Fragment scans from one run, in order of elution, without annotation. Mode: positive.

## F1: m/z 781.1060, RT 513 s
97.100; 5 / 115.112; 12 / 117.095; 9 / 145.124; 6 / 171.142; 6 /
173.156; 13 / 175.132; 8 / 201.955; 4 / 205.095; 5 / 227.198; 4 /
231.191; 4 / 233.179; 5 / 234.181; 4 / 309.139; 4 / 329.223; 4 /
351.234; 4 / 365.140; 10 / 386.814; 5 / 406.312; 4 / 427.323; 5 /
466.386; 4 / 517.336; 4 / 549.353; 5 / 693.735; 5 / 774.543; 5 /
779.383; 6 / 779.590; 4 / 781.097; 100

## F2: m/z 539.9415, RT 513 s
115.073; 16 / 115.111; 37 / 117.093; 30 / 173.154; 100 / 174.157; 15 /
175.134; 17 / 214.154; 26 / 231.197; 43 / 233.176; 50 / 241.201; 27 /
243.173; 33 / 269.721; 42 / 270.219; 19 / 272.193; 16 / 272.699; 12 /
289.235; 24 / 291.218; 16 / 298.740; 35 / 299.242; 19 / 301.213; 14 /
301.720; 14 / 307.255; 12 / 311.215; 12 / 313.190; 12 / 327.759; 17 /
347.281; 15 / 531.390; 22 / 538.434; 16

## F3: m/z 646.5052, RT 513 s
117.095; 25 / 127.147; 29 / 129.050; 35 / 170.124; 29 / 177.110; 25 /
184.977; 25 / 231.191; 34 / 233.177; 26 / 243.931; 29 / 255.186; 29 /
273.186; 29 / 291.219; 26 / 337.099; 79 / 337.240; 30 / 344.341; 26 /
349.128; 30 / 354.853; 31 / 393.198; 30 / 395.816; 26 / 409.166; 29 /
448.313; 29 / 506.352; 27 / 564.989; 26 / 567.397; 26 / 620.760; 26 /
626.513; 29 / 643.542; 100 / 644.483; 44

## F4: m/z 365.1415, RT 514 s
107.968; 80 / 148.993; 84 / 188.987; 92 / 192.943; 100 / 243.102; 84 /
257.922; 96 / 281.233; 100 / 303.138; 76 / 347.325; 84

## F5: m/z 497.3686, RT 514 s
107.017; 33 / 110.107; 39 / 113.062; 39 / 134.014; 35 / 159.114; 37 /
165.090; 68 / 177.089; 42 / 178.092; 33 / 182.103; 33 / 222.030; 35 /
230.191; 33 / 239.151; 35 / 243.245; 35 / 243.941; 40 / 249.146; 30 /
253.158; 33 / 283.173; 44 / 290.209; 35 / 313.253; 37 / 347.291; 37 /
355.268; 100 / 382.288; 37 / 383.319; 33 / 397.301; 39 / 413.305; 67 /
449.387; 35 / 479.399; 49 / 490.863; 37

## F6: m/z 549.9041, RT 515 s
115.112; 17 / 117.090; 21 / 159.141; 12 / 173.154; 27 / 175.140; 11 /
176.138; 9 / 185.136; 10 / 214.157; 18 / 231.195; 20 / 233.174; 7 /
241.193; 10 / 243.178; 16 / 298.743; 19 / 328.765; 12 / 367.270; 8 /
369.261; 8 / 429.282; 9 / 535.452; 28 / 539.911; 100 / 540.417; 61 /
540.915; 28 / 541.413; 16 / 542.391; 34 / 542.889; 43 / 543.394; 14 /
547.417; 17 / 547.920; 29 / 548.337; 8

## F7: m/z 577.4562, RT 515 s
113.134; 7 / 117.092; 20 / 173.154; 22 / 175.141; 8 / 231.199; 17 /
243.180; 9 / 251.200; 8 / 277.028; 8 / 298.743; 14 / 299.225; 8 /
330.747; 8 / 385.802; 8 / 406.764; 8 / 443.677; 8 / 452.845; 8 /
491.357; 9 / 541.422; 8 / 568.934; 16 / 569.433; 29 / 569.928; 14 /
570.444; 15 / 570.932; 9 / 571.912; 13 / 573.051; 9 / 574.424; 13 /
574.751; 8 / 575.422; 13 / 577.448; 100

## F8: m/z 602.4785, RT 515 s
121.067; 65 / 145.973; 83 / 173.159; 69 / 177.092; 65 / 197.139; 65 /
213.011; 72 / 310.174; 90 / 328.177; 79 / 533.841; 69 / 537.301; 45 /
565.453; 48 / 571.426; 52 / 582.531; 45 / 584.530; 86 / 599.456; 45 /
599.529; 45 / 600.467; 100

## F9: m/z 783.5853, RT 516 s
98.072; 4 / 115.111; 21 / 117.092; 15 / 173.153; 24 / 174.157; 4 /
175.131; 6 / 229.191; 4 / 231.194; 11 / 233.176; 5 / 237.114; 4 /
261.211; 4 / 269.721; 4 / 311.216; 5 / 328.768; 5 / 337.102; 7 /
427.303; 5 / 501.901; 4 / 669.877; 5 / 773.074; 4 / 780.432; 5 /
780.506; 7 / 780.596; 100 / 780.789; 6 / 781.004; 6 / 781.096; 95 /
781.593; 43 / 781.938; 5 / 783.574; 95

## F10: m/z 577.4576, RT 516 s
115.111; 18 / 117.092; 12 / 135.042; 10 / 173.154; 30 / 175.132; 15 /
214.153; 11 / 231.194; 19 / 232.196; 7 / 233.176; 9 / 269.721; 17 /
270.711; 7 / 272.204; 11 / 291.216; 10 / 298.741; 11 / 299.246; 7 /
301.228; 8 / 322.904; 8 / 327.762; 9 / 347.273; 10 / 356.779; 11 /
568.932; 100 / 569.435; 41 / 569.938; 22 / 570.438; 9 / 571.411; 29 /
571.910; 10 / 574.429; 9 / 575.420; 15

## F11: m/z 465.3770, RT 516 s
96.086; 59 / 175.013; 62 / 195.131; 51 / 250.045; 57 / 321.787; 54 /
447.401; 57 / 448.417; 62 / 463.300; 54 / 463.350; 100

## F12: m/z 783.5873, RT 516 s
115.073; 4 / 115.113; 8 / 117.094; 5 / 173.153; 20 / 175.131; 4 /
231.195; 5 / 337.108; 10 / 773.072; 6 / 775.053; 5 / 780.592; 55 /
781.095; 100 / 781.595; 49 / 781.805; 5

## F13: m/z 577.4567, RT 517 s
115.111; 7 / 117.091; 8 / 118.097; 3 / 173.154; 18 / 175.133; 2 /
214.158; 3 / 231.196; 5 / 233.176; 4 / 269.722; 5 / 270.226; 2 /
298.740; 6 / 299.245; 3 / 301.215; 4 / 301.718; 3 / 303.235; 3 /
347.284; 3 / 356.785; 3 / 357.287; 3 / 559.380; 2 / 568.934; 41 /
569.436; 30 / 569.938; 14 / 570.439; 3 / 570.941; 3 / 571.413; 9 /
571.910; 6 / 572.418; 2 / 577.449; 100

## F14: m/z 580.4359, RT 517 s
115.112; 21 / 117.091; 5 / 141.112; 6 / 173.154; 25 / 174.156; 5 /
185.132; 6 / 214.156; 9 / 231.192; 7 / 233.173; 10 / 243.177; 5 /
269.721; 12 / 272.195; 11 / 289.237; 6 / 301.221; 5 / 369.265; 6 /
371.259; 6 / 568.934; 24 / 569.438; 30 / 569.937; 25 / 570.437; 6 /
571.409; 27 / 571.916; 11 / 572.413; 16 / 572.926; 6 / 577.446; 89 /
577.949; 93 / 578.451; 48 / 580.429; 100

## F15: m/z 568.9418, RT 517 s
115.079; 19 / 115.112; 26 / 117.090; 56 / 173.154; 100 / 214.154; 28 /
231.193; 45 / 232.192; 49 / 233.176; 38 / 243.173; 26 / 249.200; 25 /
251.184; 26 / 269.173; 27 / 269.719; 85 / 270.218; 22 / 270.722; 50 /
272.196; 49 / 272.702; 22 / 291.217; 46 / 298.738; 34 / 301.217; 27 /
327.762; 26 / 339.159; 19 / 357.281; 29 / 371.248; 20 / 405.320; 22 /
407.296; 24 / 485.347; 21 / 511.384; 20

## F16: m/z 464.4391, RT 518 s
133.085; 19 / 151.100; 6 / 177.112; 4 / 195.124; 22 / 196.124; 8 /
311.297; 4 / 421.342; 4 / 447.403; 100 / 448.410; 20 / 449.410; 7

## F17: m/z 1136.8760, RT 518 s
99.085; 45 / 115.111; 59 / 116.116; 59 / 117.090; 100 / 173.155; 77 /
174.154; 48 / 231.196; 32 / 233.175; 50 / 289.243; 50 / 347.280; 43 /
369.782; 48 / 423.346; 43 / 447.123; 45 / 489.332; 45 / 852.035; 48 /
1092.151; 45 / 1119.832; 52 / 1120.859; 30 / 1121.851; 48 / 1133.856; 43

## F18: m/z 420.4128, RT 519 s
107.071; 7 / 127.147; 7 / 131.093; 7 / 133.086; 37 / 134.089; 5 /
151.096; 100 / 152.101; 12 / 169.187; 6 / 181.197; 7 / 201.162; 7 /
203.149; 6 / 229.146; 7 / 242.204; 7 / 253.287; 9 / 281.106; 7 /
297.310; 7 / 337.258; 8 / 341.340; 8 / 342.346; 11 / 346.077; 7 /
378.318; 6 / 403.378; 99 / 404.384; 30

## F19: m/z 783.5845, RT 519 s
115.111; 10 / 117.092; 8 / 173.154; 21 / 175.134; 7 / 231.199; 10 /
233.176; 15 / 269.715; 5 / 337.104; 4 / 772.085; 6 / 772.579; 7 /
774.556; 4 / 780.592; 97 / 781.097; 100 / 781.599; 53 / 783.575; 79

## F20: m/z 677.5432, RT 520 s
107.084; 7 / 107.969; 6 / 115.075; 7 / 175.134; 7 / 282.953; 7 /
288.194; 8 / 301.935; 10 / 337.107; 11 / 338.109; 10 / 356.781; 7 /
365.137; 35 / 366.152; 6 / 367.122; 8 / 371.228; 7 / 465.362; 5 /
475.403; 7 / 495.267; 12 / 519.395; 7 / 549.320; 7 / 602.534; 8 /
663.453; 11 / 674.479; 9 / 674.981; 11 / 675.459; 12 / 675.684; 7 /
677.536; 100

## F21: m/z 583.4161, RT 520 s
115.113; 5 / 117.092; 4 / 173.154; 12 / 185.133; 5 / 214.156; 8 /
231.196; 7 / 243.176; 6 / 272.199; 8 / 301.219; 6 / 571.411; 14 /
571.912; 19 / 572.416; 9 / 572.916; 5 / 579.924; 83 / 580.427; 100 /
580.929; 72 / 581.430; 30

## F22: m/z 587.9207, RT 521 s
115.116; 13 / 117.091; 11 / 173.155; 9 / 175.137; 10 / 249.061; 10 /
280.187; 10 / 333.163; 9 / 339.225; 10 / 367.770; 10 / 405.332; 14 /
443.275; 10 / 579.398; 29 / 579.897; 10 / 580.748; 15 / 580.896; 15 /
582.951; 17 / 583.459; 13 / 584.412; 41 / 585.112; 9 / 585.426; 10 /
586.103; 18 / 586.320; 13 / 587.914; 100

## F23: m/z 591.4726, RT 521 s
117.093; 20 / 173.153; 38 / 177.150; 16 / 214.156; 14 / 227.203; 12 /
231.196; 23 / 249.063; 17 / 280.189; 14 / 309.210; 16 / 338.222; 13 /
339.247; 13 / 365.128; 15 / 396.271; 13 / 423.191; 15 / 569.441; 13 /
579.384; 15 / 579.904; 38 / 580.405; 17 / 580.490; 15 / 580.891; 27 /
582.952; 44 / 583.461; 38 / 583.945; 19 / 587.911; 51 / 588.417; 100 /
588.908; 89 / 589.408; 43 / 589.882; 30

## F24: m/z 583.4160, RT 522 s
115.112; 4 / 173.154; 10 / 214.156; 9 / 231.196; 6 / 243.177; 7 /
272.199; 4 / 571.409; 9 / 571.917; 13 / 572.416; 9 / 579.925; 67 /
580.427; 100 / 580.929; 61 / 581.430; 23

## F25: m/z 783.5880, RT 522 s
115.112; 12 / 117.091; 13 / 173.154; 15 / 231.196; 7 / 233.176; 7 /
365.136; 5 / 371.241; 5 / 772.077; 5 / 780.595; 100 / 781.099; 97 /
781.597; 71

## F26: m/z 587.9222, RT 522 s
105.072; 27 / 115.112; 55 / 173.154; 45 / 201.111; 42 / 209.034; 36 /
231.195; 74 / 247.051; 29 / 250.215; 31 / 269.722; 45 / 280.187; 40 /
309.703; 33 / 313.228; 53 / 321.249; 36 / 521.436; 29 / 537.871; 27 /
552.474; 41 / 562.374; 30 / 579.400; 97 / 579.763; 30 / 579.903; 78 /
580.405; 46 / 582.437; 29 / 582.944; 100 / 584.417; 47 / 584.900; 31

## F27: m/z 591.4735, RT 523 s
173.153; 19 / 201.044; 8 / 227.199; 28 / 231.194; 14 / 281.177; 8 /
348.285; 10 / 481.280; 9 / 523.349; 9 / 560.914; 8 / 568.930; 15 /
571.421; 13 / 576.478; 9 / 579.387; 16 / 580.398; 11 / 580.905; 10 /
582.948; 25 / 583.451; 20 / 583.947; 9 / 584.451; 9 / 587.911; 32 /
588.412; 100 / 588.534; 8 / 588.914; 63 / 589.423; 25 / 589.876; 17

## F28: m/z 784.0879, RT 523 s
115.112; 9 / 117.092; 9 / 173.154; 16 / 231.195; 7 / 233.177; 5 /
773.085; 4 / 780.594; 64 / 781.096; 100 / 781.595; 58 / 782.098; 24

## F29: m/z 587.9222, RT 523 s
115.112; 60 / 117.093; 32 / 141.116; 33 / 155.107; 46 / 173.154; 100 /
231.196; 47 / 249.059; 31 / 272.198; 31 / 280.186; 36 / 319.914; 36 /
341.767; 31 / 388.333; 33 / 397.293; 31 / 423.317; 32 / 540.424; 37 /
545.381; 36 / 577.381; 32 / 579.400; 85 / 579.907; 60 / 580.399; 33 /
582.120; 33 / 582.940; 94 / 583.908; 42 / 584.415; 37 / 585.453; 59 /
585.954; 33 / 586.096; 52 / 586.414; 37

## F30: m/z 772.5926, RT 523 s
115.112; 22 / 117.091; 11 / 157.121; 13 / 173.154; 55 / 174.158; 13 /
175.130; 11 / 231.196; 17 / 232.198; 10 / 233.174; 19 / 243.174; 7 /
270.217; 10 / 289.239; 13 / 291.223; 10 / 298.734; 20 / 299.284; 9 /
301.215; 12 / 327.762; 17 / 349.180; 8 / 356.789; 7 / 385.805; 10 /
414.826; 9 / 424.343; 11 / 463.369; 8 / 472.873; 9 / 503.359; 8 /
735.534; 8 / 770.599; 10 / 772.583; 100

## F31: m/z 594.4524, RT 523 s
107.963; 10 / 134.092; 10 / 173.151; 9 / 227.201; 30 / 228.209; 13 /
231.198; 15 / 235.171; 10 / 280.270; 9 / 301.883; 9 / 343.232; 14 /
365.130; 9 / 407.378; 9 / 465.354; 11 / 516.432; 10 / 568.917; 10 /
569.943; 10 / 571.910; 12 / 582.948; 15 / 583.451; 10 / 588.069; 10 /
590.361; 11 / 590.888; 17 / 591.382; 35 / 591.462; 100 / 591.902; 18 /
591.964; 61 / 592.471; 73 / 594.445; 66

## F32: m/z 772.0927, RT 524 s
115.112; 57 / 117.091; 35 / 173.154; 99 / 174.155; 18 / 231.195; 100 /
233.176; 39 / 269.720; 33 / 272.202; 12 / 289.238; 30 / 291.219; 20 /
292.219; 14 / 298.741; 39 / 307.247; 21 / 327.762; 34 / 328.259; 14 /
330.232; 28 / 330.737; 15 / 347.282; 18 / 349.262; 21 / 356.781; 30 /
365.133; 14 / 368.762; 12 / 405.315; 15 / 613.490; 14 / 677.490; 18 /
735.526; 13 / 769.577; 14 / 769.980; 19

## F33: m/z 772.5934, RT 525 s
115.112; 39 / 116.116; 7 / 117.092; 23 / 173.155; 63 / 174.156; 9 /
175.133; 17 / 189.149; 8 / 231.195; 33 / 232.199; 11 / 233.173; 22 /
269.718; 9 / 270.225; 9 / 270.725; 9 / 289.238; 14 / 291.213; 10 /
298.738; 24 / 299.238; 8 / 301.214; 9 / 327.762; 9 / 328.262; 10 /
356.783; 20 / 365.793; 14 / 366.284; 8 / 385.805; 11 / 386.304; 8 /
388.278; 10 / 769.590; 7 / 772.582; 100

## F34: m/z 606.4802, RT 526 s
115.114; 41 / 117.093; 24 / 133.095; 31 / 149.097; 22 / 159.114; 23 /
169.104; 26 / 173.155; 34 / 214.153; 27 / 227.199; 24 / 231.201; 26 /
233.174; 38 / 319.160; 24 / 327.749; 22 / 356.785; 24 / 405.290; 22 /
447.280; 22 / 514.360; 22 / 542.325; 23 / 564.379; 24 / 567.117; 23 /
569.449; 26 / 587.476; 22 / 591.495; 26 / 597.958; 100 / 598.453; 41 /
600.434; 34 / 603.380; 26 / 603.431; 26

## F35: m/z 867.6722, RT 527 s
115.079; 27 / 115.112; 48 / 117.093; 70 / 173.153; 100 / 174.163; 32 /
175.131; 43 / 176.138; 24 / 178.104; 26 / 205.200; 24 / 231.198; 78 /
233.174; 37 / 243.174; 29 / 245.078; 22 / 289.233; 40 / 291.213; 31 /
328.757; 30 / 337.104; 36 / 368.277; 22 / 444.855; 31 / 481.360; 29 /
639.464; 23 / 723.364; 24 / 785.544; 23 / 786.062; 31 / 786.241; 27 /
864.546; 35 / 864.610; 33 / 865.073; 35

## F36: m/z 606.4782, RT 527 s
107.091; 11 / 115.112; 13 / 157.119; 13 / 159.149; 13 / 173.153; 48 /
174.157; 16 / 175.133; 21 / 227.208; 28 / 231.197; 19 / 232.197; 13 /
233.175; 11 / 241.208; 13 / 243.178; 12 / 269.719; 29 / 289.241; 12 /
327.767; 27 / 328.779; 13 / 408.945; 13 / 569.435; 11 / 597.956; 100 /
598.460; 62 / 598.961; 47 / 599.453; 14 / 600.931; 23 / 601.434; 13 /
604.500; 11 / 604.786; 11 / 604.893; 12

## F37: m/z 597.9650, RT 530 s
115.111; 42 / 117.092; 32 / 141.116; 19 / 159.138; 13 / 161.056; 10 /
173.153; 100 / 174.159; 13 / 175.134; 14 / 214.156; 31 / 231.195; 35 /
232.192; 12 / 233.175; 15 / 234.178; 10 / 251.192; 10 / 269.721; 40 /
270.222; 23 / 289.238; 10 / 298.740; 43 / 299.243; 12 / 301.218; 12 /
301.711; 14 / 327.762; 19 / 328.257; 15 / 328.768; 12 / 330.241; 15 /
343.228; 11 / 366.299; 9 / 543.386; 11

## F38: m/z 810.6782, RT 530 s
144.999; 6 / 145.122; 100 / 145.150; 6 / 146.124; 17 / 217.181; 28 /
218.184; 12 / 233.181; 6 / 289.238; 49 / 290.238; 19 / 361.294; 13 /
385.220; 6 / 403.180; 6 / 405.266; 6 / 409.379; 6 / 433.355; 21 /
434.359; 20 / 466.367; 8 / 505.405; 5 / 506.413; 6 / 577.467; 11 /
649.519; 10 / 725.172; 6 / 780.621; 6 / 793.641; 23 / 794.639; 7 /
795.629; 6 / 807.596; 8 / 810.672; 13

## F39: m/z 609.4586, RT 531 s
115.112; 12 / 117.092; 11 / 173.154; 23 / 175.133; 4 / 214.154; 5 /
231.195; 8 / 233.175; 6 / 243.175; 5 / 269.719; 7 / 289.235; 5 /
298.739; 9 / 327.761; 4 / 423.358; 4 / 597.954; 27 / 598.455; 27 /
598.959; 14 / 599.459; 7 / 600.434; 15 / 600.933; 12 / 601.431; 5 /
606.469; 100 / 606.970; 97 / 607.473; 51

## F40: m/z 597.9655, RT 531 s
115.112; 53 / 117.091; 27 / 141.113; 16 / 159.138; 11 / 173.154; 100 /
174.157; 10 / 175.133; 24 / 185.132; 11 / 214.155; 13 / 231.195; 44 /
233.176; 48 / 241.200; 7 / 243.178; 19 / 251.186; 13 / 269.719; 45 /
270.222; 9 / 272.198; 23 / 289.238; 21 / 298.741; 31 / 299.244; 15 /
301.215; 16 / 327.761; 20 / 328.261; 8 / 330.236; 8 / 330.735; 8 /
347.279; 18 / 356.783; 13 / 405.327; 8

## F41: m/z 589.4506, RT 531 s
108.095; 10 / 115.112; 20 / 117.093; 35 / 173.153; 100 / 175.132; 42 /
193.124; 9 / 203.167; 16 / 206.781; 9 / 227.190; 11 / 231.196; 31 /
232.190; 15 / 233.175; 19 / 234.174; 12 / 261.208; 8 / 261.706; 8 /
289.202; 9 / 291.219; 18 / 349.253; 26 / 407.303; 19 / 445.323; 10 /
465.341; 14 / 466.304; 9 / 523.349; 8 / 523.383; 14 / 580.423; 10 /
581.418; 11 / 586.947; 9 / 587.754; 13

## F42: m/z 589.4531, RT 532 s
115.077; 10 / 115.113; 51 / 117.092; 31 / 159.141; 14 / 173.118; 8 /
173.154; 100 / 174.156; 17 / 175.133; 41 / 176.140; 11 / 231.194; 42 /
233.177; 29 / 234.177; 13 / 289.237; 10 / 291.215; 30 / 292.220; 17 /
309.231; 9 / 347.279; 8 / 349.260; 26 / 407.294; 14 / 425.311; 10 /
445.833; 9 / 465.343; 12 / 532.390; 8 / 581.427; 9 / 581.746; 8 /
586.421; 9 / 586.765; 13 / 587.757; 10

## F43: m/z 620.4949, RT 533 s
115.112; 11 / 117.090; 10 / 173.155; 11 / 174.158; 4 / 231.195; 8 /
247.043; 4 / 269.725; 4 / 339.293; 7 / 405.321; 4 / 407.290; 4 /
439.004; 4 / 597.955; 8 / 600.934; 5 / 608.417; 10 / 608.914; 8 /
609.930; 6 / 611.971; 12 / 612.470; 5 / 612.980; 5 / 613.022; 4 /
613.474; 6 / 616.931; 20 / 617.437; 46 / 617.934; 21 / 618.441; 19 /
618.503; 7 / 618.932; 9 / 620.487; 100

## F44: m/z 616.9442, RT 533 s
115.113; 17 / 173.157; 43 / 189.053; 13 / 191.032; 17 / 199.165; 14 /
231.197; 33 / 243.940; 14 / 269.711; 15 / 303.242; 16 / 310.210; 15 /
370.799; 14 / 445.252; 14 / 521.400; 14 / 524.382; 15 / 608.416; 100 /
608.919; 48 / 609.419; 16 / 611.969; 51 / 612.418; 19 / 612.465; 27 /
612.920; 21 / 613.428; 34 / 613.478; 29 / 613.926; 15 / 613.965; 19 /
614.467; 16 / 614.921; 19

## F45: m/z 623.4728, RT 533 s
115.112; 22 / 173.154; 14 / 175.130; 6 / 231.197; 6 / 249.204; 6 /
253.151; 6 / 283.739; 7 / 298.734; 6 / 597.951; 7 / 598.457; 7 /
598.952; 14 / 601.436; 6 / 603.521; 6 / 611.969; 23 / 612.470; 14 /
612.977; 7 / 617.480; 6 / 617.820; 6 / 618.124; 9 / 619.849; 6 /
619.908; 28 / 620.141; 6 / 620.408; 18 / 620.481; 100 / 620.908; 20 /
620.985; 94 / 621.427; 14 / 621.484; 65

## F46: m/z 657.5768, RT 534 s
339.289; 100 / 340.292; 18 / 341.297; 5 / 357.303; 10 / 358.298; 6 /
603.535; 48 / 604.537; 21 / 605.544; 4 / 621.547; 14 / 639.559; 8

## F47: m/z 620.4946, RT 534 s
115.112; 16 / 117.090; 27 / 173.153; 33 / 231.196; 19 / 233.175; 19 /
249.064; 19 / 251.055; 12 / 280.180; 28 / 338.236; 13 / 598.464; 20 /
599.984; 15 / 608.420; 13 / 608.918; 26 / 609.422; 15 / 611.974; 24 /
612.468; 35 / 612.969; 13 / 613.463; 17 / 613.578; 13 / 616.931; 96 /
617.430; 95 / 617.482; 33 / 617.803; 14 / 617.937; 100 / 618.152; 13 /
618.434; 59 / 618.928; 33

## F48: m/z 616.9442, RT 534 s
115.111; 43 / 173.153; 65 / 174.154; 27 / 233.172; 30 / 289.239; 19 /
291.215; 29 / 309.705; 18 / 311.208; 19 / 365.159; 26 / 458.349; 19 /
503.290; 20 / 539.273; 22 / 608.419; 36 / 608.923; 100 / 609.427; 53 /
609.926; 25 / 611.970; 61 / 613.433; 47 / 613.927; 43

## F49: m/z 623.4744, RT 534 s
115.112; 6 / 118.097; 4 / 173.156; 18 / 174.154; 6 / 175.133; 6 /
185.131; 4 / 298.743; 4 / 597.953; 9 / 598.456; 5 / 603.539; 6 /
611.974; 16 / 612.470; 9 / 612.979; 9 / 618.470; 4 / 619.912; 16 /
620.414; 14 / 620.482; 72 / 620.916; 11 / 620.986; 100 / 621.275; 5 /
621.422; 7 / 621.488; 29

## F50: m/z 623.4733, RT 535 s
102.065; 7 / 115.115; 10 / 123.051; 7 / 174.156; 5 / 175.133; 10 /
197.111; 5 / 298.741; 5 / 359.256; 6 / 365.135; 8 / 423.825; 6 /
585.439; 6 / 598.460; 8 / 598.976; 6 / 611.968; 12 / 612.472; 17 /
612.894; 6 / 612.965; 9 / 619.779; 9 / 619.911; 24 / 620.409; 17 /
620.484; 62 / 620.603; 9 / 620.720; 9 / 620.905; 11 / 620.983; 100 /
621.423; 6 / 621.487; 58 / 621.918; 6

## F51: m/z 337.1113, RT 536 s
106.042; 100 / 107.971; 85 / 213.014; 70

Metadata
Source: Homo sapiens
Instrument: maXis
Material: skin swab
Project: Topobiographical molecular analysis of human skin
